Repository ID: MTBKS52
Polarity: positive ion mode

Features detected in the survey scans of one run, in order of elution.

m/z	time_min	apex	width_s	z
130.008	6.60	1.9e1	10	-
549.301	6.62	8.6e1	4	-
301.249	6.62	5.2e1	4	-
800.276	6.62	4.6e1	3	-
550.297	6.62	3.5e1	4	-
115.964	6.63	2.1e1	22	-
568.324	6.63	2.0e1	3	-
171.998	6.65	1.4e1	7	-
128.953	6.66	5.7e1	49	1
212.164	6.68	2.6e1	3	-
102.016	6.69	1.9e1	4	-
110.018	6.70	2.5e1	12	-
154.992	6.70	2.3e1	9	-
301.247	6.71	1.8e1	4	-
128.950	6.72	6.6e1	9	-
141.959	6.75	4.5e1	17	-
159.112	6.76	1.8e1	4	-
112.955	6.78	1.8e1	5	-
159.961	6.79	1.6e1	2	-
128.952	6.84	6.3e1	16	-
111.984	6.85	2.5e1	11	-
186.957	6.87	4.1e1	18	-
112.015	6.88	3.1e1	19	-
111.980	6.93	2.2e1	4	-
112.958	6.96	1.9e1	5	-
158.002	6.97	3.4e1	29	-
139.988	6.97	1.8e1	12	-
285.167	6.98	2.2e1	4	-
169.978	6.98	2.1e1	15	-
616.288	6.98	1.8e1	4	-
114.971	6.99	1.7e1	4	-
141.962	7.01	5.3e1	6	-
652.222	7.01	3.6e1	4	-
111.983	7.01	3.0e1	9	-
115.966	7.01	1.8e1	8	-
581.296	7.01	1.7e1	4	-
557.163	7.02	8.1e1	3	-
329.066	7.02	1.6e1	4	-
159.960	7.02	1.4e1	9	-
130.967	7.04	6.4e1	47	-
100.509	7.05	1.7e1	9	-
839.241	7.08	2.0e1	5	-
130.007	7.08	1.8e1	18	-
715.055	7.09	4.8e1	4	-
158.006	7.09	2.4e1	4	-
111.985	7.10	2.2e1	4	-
139.990	7.11	1.5e1	9	-
302.077	7.15	1.8e1	3	-
301.070	7.16	8.2e1	5	-
585.412	7.16	7.3e1	3	1
709.374	7.16	7.0e1	3	-
717.358	7.16	4.8e1	3	-
695.382	7.16	4.3e1	3	-
239.179	7.16	3.9e1	4	-
167.146	7.16	3.7e1	3	-
682.198	7.16	2.5e1	3	-
107.088	7.16	2.5e1	4	-
1038.570	7.16	2.2e1	3	-
722.360	7.16	1.7e1	3	-
121.099	7.16	1.6e1	5	-
360.272	7.17	5.9e1	5	-
1092.502	7.17	5.8e1	4	-
692.347	7.17	5.4e1	4	1
706.370	7.17	5.0e1	3	1
133.101	7.17	4.8e1	4	-
171.106	7.17	3.7e1	4	-
469.331	7.17	3.2e1	2	-
424.160	7.17	2.7e1	5	-
1089.491	7.17	2.0e1	4	-
107.083	7.17	1.8e1	6	-
346.255	7.18	6.6e1	3	-
307.085	7.18	5.9e1	6	-
1461.722	7.19	2.3e1	4	-
557.163	7.20	7.8e1	4	-
186.957	7.23	4.4e1	23	-
675.226	7.23	3.5e1	3	-
110.015	7.23	1.8e1	5	-
141.958	7.25	4.9e1	11	1
100.507	7.25	1.8e1	9	-
110.017	7.26	2.2e1	7	-
154.989	7.26	1.7e1	3	-
128.952	7.27	5.9e1	29	-
115.964	7.27	2.3e1	9	-
158.001	7.29	3.0e1	8	-
130.966	7.30	6.3e1	24	-
659.135	7.30	3.0e1	4	-
113.964	7.32	7.2e1	18	-
112.015	7.32	4.5e1	20	-
110.015	7.34	2.5e1	2	-
117.956	7.34	1.8e1	3	-
158.005	7.37	3.1e1	3	-
112.957	7.38	1.9e1	10	-
130.010	7.38	1.5e1	13	-
226.175	7.39	5.4e1	4	-
169.980	7.40	1.7e1	6	-
141.961	7.45	5.4e1	12	-
130.007	7.45	1.6e1	9	-
110.018	7.46	2.1e1	13	-
169.969	7.47	1.5e1	6	-
111.018	7.48	8.4e1	24	-
111.983	7.49	2.4e1	21	-
112.961	7.51	1.7e1	6	-
555.137	7.52	1.9e1	4	-
323.081	7.53	8.7e1	4	1
510.190	7.53	8.5e1	3	1
238.067	7.53	5.3e1	3	-
283.062	7.54	6.2e1	3	-
285.063	7.54	5.6e1	3	-
123.119	7.54	2.2e1	3	-
169.979	7.56	2.0e1	3	-
1048.641	7.58	2.1e1	2	-
121.097	7.58	1.5e1	6	-
133.100	7.59	7.4e1	4	-
179.143	7.59	4.6e1	4	-
313.240	7.59	4.6e1	3	-
1049.664	7.59	2.1e1	2	-
125.096	7.59	1.8e1	4	-
131.086	7.59	1.6e1	2	-
1098.539	7.60	8.0e1	4	-
721.401	7.60	7.3e1	3	-
1044.631	7.60	6.5e1	2	-
135.116	7.60	6.0e1	3	-
710.399	7.60	5.5e1	4	-
171.100	7.60	5.4e1	3	-
596.284	7.60	5.3e1	2	-
259.206	7.60	5.2e1	3	-
589.440	7.60	5.1e1	3	-
1100.546	7.60	4.5e1	4	1
626.475	7.60	4.1e1	3	-
150.138	7.60	3.5e1	3	-
283.243	7.60	2.7e1	4	-
111.081	7.60	2.5e1	3	-
178.134	7.60	2.4e1	3	-
384.172	7.60	2.1e1	4	-
884.492	7.60	1.8e1	3	-
163.114	7.60	1.7e1	4	-
117.071	7.60	1.5e1	2	-
133.103	7.61	6.4e1	5	-
376.306	7.61	6.3e1	6	-
362.288	7.61	6.0e1	5	-
167.143	7.61	5.1e1	4	-
151.112	7.61	4.7e1	4	-
697.389	7.61	2.5e1	4	-
779.303	7.61	2.2e1	4	-
882.467	7.61	2.0e1	5	-
165.127	7.64	5.2e1	4	-
158.002	7.65	2.5e1	5	-
110.014	7.65	1.6e1	4	-
182.974	7.68	1.9e1	4	-
268.083	7.69	3.9e1	5	-
105.071	7.69	3.8e1	4	-
762.293	7.69	2.0e1	3	1
135.115	7.70	8.8e1	5	-
273.082	7.70	6.9e1	5	-
237.148	7.70	5.5e1	3	-
121.103	7.70	4.9e1	3	-
123.082	7.70	3.6e1	4	-
107.084	7.70	3.1e1	3	-
536.145	7.70	2.9e1	4	-
167.144	7.70	2.8e1	3	-
137.092	7.70	1.6e1	4	-
480.237	7.71	8.8e1	3	-
452.216	7.71	8.7e1	3	-
750.297	7.71	7.4e1	4	-
467.263	7.71	2.8e1	2	-
720.345	7.71	2.1e1	4	-
141.092	7.71	2.0e1	3	-
489.234	7.71	1.7e1	3	-
747.285	7.71	1.6e1	4	-
137.131	7.72	8.3e1	4	-
752.306	7.72	4.5e1	3	-
111.982	7.76	2.2e1	5	-
139.982	7.76	1.5e1	5	-
141.958	7.78	5.7e1	6	-
158.005	7.78	2.4e1	3	-
1461.764	7.80	2.2e1	5	-
100.505	7.80	1.8e1	4	-
130.004	7.80	1.6e1	5	-
112.962	7.81	1.6e1	3	-
112.016	7.82	4.2e1	25	-
110.017	7.83	2.5e1	12	-
115.965	7.83	2.1e1	10	-
102.010	7.83	1.6e1	9	-
158.003	7.85	3.3e1	6	-
111.986	7.86	2.2e1	10	-
130.966	7.88	6.6e1	14	-
128.952	7.88	6.3e1	17	-
552.309	7.88	2.3e1	5	-
112.956	7.88	1.7e1	7	-
141.958	7.89	4.8e1	3	-
139.992	7.89	1.5e1	6	-
311.224	7.91	1.6e1	6	-
679.263	7.92	4.8e1	5	-
127.039	7.92	2.3e1	5	-
487.266	7.93	4.2e1	2	-
620.220	7.93	3.2e1	4	-
682.270	7.94	6.4e1	3	-
275.203	7.94	2.5e1	5	-
1187.654	7.95	2.4e1	3	-
1222.540	7.96	4.7e1	3	1
